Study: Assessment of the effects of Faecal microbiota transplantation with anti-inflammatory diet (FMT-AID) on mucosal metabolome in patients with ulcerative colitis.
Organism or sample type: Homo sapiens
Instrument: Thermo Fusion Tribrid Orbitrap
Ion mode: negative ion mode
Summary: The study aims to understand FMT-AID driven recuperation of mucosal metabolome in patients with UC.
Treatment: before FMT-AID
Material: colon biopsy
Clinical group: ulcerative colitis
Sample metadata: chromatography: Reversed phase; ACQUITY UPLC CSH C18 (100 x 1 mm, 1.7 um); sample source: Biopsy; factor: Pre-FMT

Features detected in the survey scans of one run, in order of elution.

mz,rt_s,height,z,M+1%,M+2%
206.0459,349,7.0e3,-,-,-
406.1357,349,6.9e3,-,-,-
176.0352,349,6.4e3,-,-,-
91.0016,351,3.3e4,-,-,-
584.3783,351,1.9e4,-,-,-
743.2645,351,1.8e4,-,-,-
465.5832,351,1.2e4,-,-,-
607.0783,351,9.5e3,-,-,-
194.9898,351,9.4e3,-,-,-
577.2630,353,2.0e4,-,-,-
279.0988,353,1.7e4,-,-,-
385.8738,353,1.4e4,-,-,-
460.1076,353,1.4e4,-,-,-
328.1880,353,1.3e4,-,-,-
624.2639,353,1.2e4,-,-,-
156.0301,353,1.1e4,-,-,-
357.8731,353,6.0e3,-,-,-
356.8308,353,5.5e3,-,-,-
681.2855,354,7.5e4,1,28,-
416.2154,354,6.2e4,-,-,-
146.9232,354,3.4e4,-,-,-
246.8866,354,2.6e4,-,-,-
112.9989,354,2.2e4,-,-,-
403.2202,354,7.6e3,-,-,-
173.1183,354,7.5e3,-,-,-
394.1254,354,6.7e3,-,-,-
90.9082,354,6.6e3,-,-,-
446.0721,356,1.8e4,-,-,-
583.2714,356,1.6e4,-,-,-
656.3632,356,1.6e4,-,-,-
436.1840,356,1.5e4,-,-,-
156.8948,356,7.9e3,-,-,-
155.0712,356,7.3e3,-,-,-
225.1133,356,6.3e3,-,-,-
648.3005,358,2.2e4,-,-,-
328.1516,358,1.3e4,-,-,-
222.9500,358,1.1e4,-,-,-
174.9605,358,9.4e3,-,-,-
324.1931,358,9.0e3,-,-,-
246.9366,358,7.5e3,-,-,-
